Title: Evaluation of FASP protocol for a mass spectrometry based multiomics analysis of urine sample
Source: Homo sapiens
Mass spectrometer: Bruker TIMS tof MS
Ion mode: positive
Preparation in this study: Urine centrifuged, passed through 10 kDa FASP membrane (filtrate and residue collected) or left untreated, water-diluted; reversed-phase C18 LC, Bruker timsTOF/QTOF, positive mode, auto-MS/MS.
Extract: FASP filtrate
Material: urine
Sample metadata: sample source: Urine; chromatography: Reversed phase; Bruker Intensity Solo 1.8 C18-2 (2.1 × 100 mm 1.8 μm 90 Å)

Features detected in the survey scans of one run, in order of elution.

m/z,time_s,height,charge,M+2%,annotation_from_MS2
144.079,356,2.8e4,1,-,
143.071,356,1.3e4,-,-,
326.155,356,1.1e4,1,-,
63.022,356,1.0e4,-,-,
188.068,356,1.9e5,1,1,
146.058,356,6.4e4,1,-,C9H8NO+
118.063,356,3.8e4,1,-,C8H8N+
91.053,356,2.3e4,1,-,C7H7+
115.052,356,1.5e4,1,-,
117.055,356,1.3e4,-,-,
170.057,356,1.2e4,1,-,
89.037,356,1.2e4,-,-,
205.094,357,1.5e5,1,2,
281.109,357,2.4e4,-,-,
530.169,357,4.9e4,1,8,
185.078,358,1.6e4,1,-,
302.192,358,1.1e4,1,-,
244.151,358,1.1e5,1,2,C12H22NO4+
295.161,359,1.0e4,1,-,
330.077,359,1.9e4,1,-,
124.049,359,1.1e4,1,-,
181.069,360,9.0e4,1,1,
326.082,360,4.7e4,1,3,
150.053,361,4.0e4,1,-,
288.176,361,3.6e4,1,2,
195.074,361,2.9e4,1,-,
197.053,361,1.1e4,1,-,
348.064,361,3.8e4,-,-,
132.042,361,2.5e4,1,-,
257.182,361,1.9e4,1,-,
120.043,361,1.0e4,1,-,
326.033,362,4.7e4,1,10,
255.130,363,1.3e4,1,-,
413.136,364,1.2e5,1,4,
281.095,364,1.1e5,1,2,
261.141,364,1.2e4,1,-,
369.076,365,1.1e4,1,-,
354.150,366,4.1e4,1,4,C17H24NO7+
367.058,366,1.4e4,1,-,
169.047,366,1.2e4,1,-,
342.082,366,1.2e4,-,-,
196.058,369,4.2e4,1,-,C9H10NO4+
281.109,369,4.0e4,1,-,C13H17N2O5+
316.171,369,1.6e4,1,-,
346.217,369,1.2e4,1,-,
284.058,369,1.0e4,1,12,
340.098,370,5.2e4,1,4,C15H18NO8+
211.080,370,1.7e4,1,-,
121.026,370,1.4e4,-,-,
386.187,370,1.1e4,1,-,
310.088,370,1.0e4,-,-,
164.068,370,9.8e3,-,-,C9H10NO2+
246.166,370,3.0e5,1,2,C12H24NO4+
187.094,370,2.1e4,1,-,
85.027,370,1.6e4,-,-,C4H5O2+
300.197,370,1.3e4,-,-,
343.094,370,1.0e4,1,-,
283.171,371,7.0e4,1,3,
305.153,371,4.9e4,1,4,
211.055,373,3.3e4,1,2,
206.042,373,1.4e4,1,-,
152.040,373,1.3e4,-,-,
254.171,374,1.1e4,1,-,
151.037,375,1.4e5,-,-,
338.130,375,2.0e4,1,-,
226.068,376,1.2e5,1,2,C10H12NO5+
329.202,376,6.4e4,1,2,
248.049,376,3.9e4,1,-,
281.109,377,5.9e4,1,3,C13H17N2O5+
197.126,377,1.3e4,1,-,
235.104,377,1.1e4,1,-,
192.102,378,2.3e4,1,5,
201.157,378,1.4e4,1,-,
175.076,378,1.1e4,1,-,
330.161,378,1.1e4,1,-,
381.182,379,2.0e4,1,11,
210.109,379,1.2e4,-,-,
318.186,381,7.7e4,1,2,
326.082,382,1.7e4,1,-,
295.125,383,2.5e4,1,-,
78.033,383,1.6e4,1,-,
333.111,383,1.3e4,1,9,
311.065,384,3.0e4,1,-,C13H15N2O5S+
181.058,384,1.7e4,-,-,
310.160,384,1.0e4,1,-,
340.170,385,2.2e4,1,-,
197.126,385,1.6e4,1,-,
266.135,387,1.0e5,1,3,C14H20NO4+
327.196,387,6.8e4,1,3,C14H31O8+
344.223,387,3.8e4,1,4,
349.178,387,3.2e4,1,3,
247.140,388,3.8e4,1,-,C14H19N2O2 [M]+
188.068,388,3.4e4,1,-,C11H10NO2+
300.176,388,2.4e4,1,-,
60.080,388,5.5e4,1,-,
545.130,390,1.3e4,1,-,
261.120,390,9.8e3,1,-,
295.110,390,1.0e4,-,-,
427.151,390,1.0e4,-,-,
330.186,391,7.5e4,1,3,
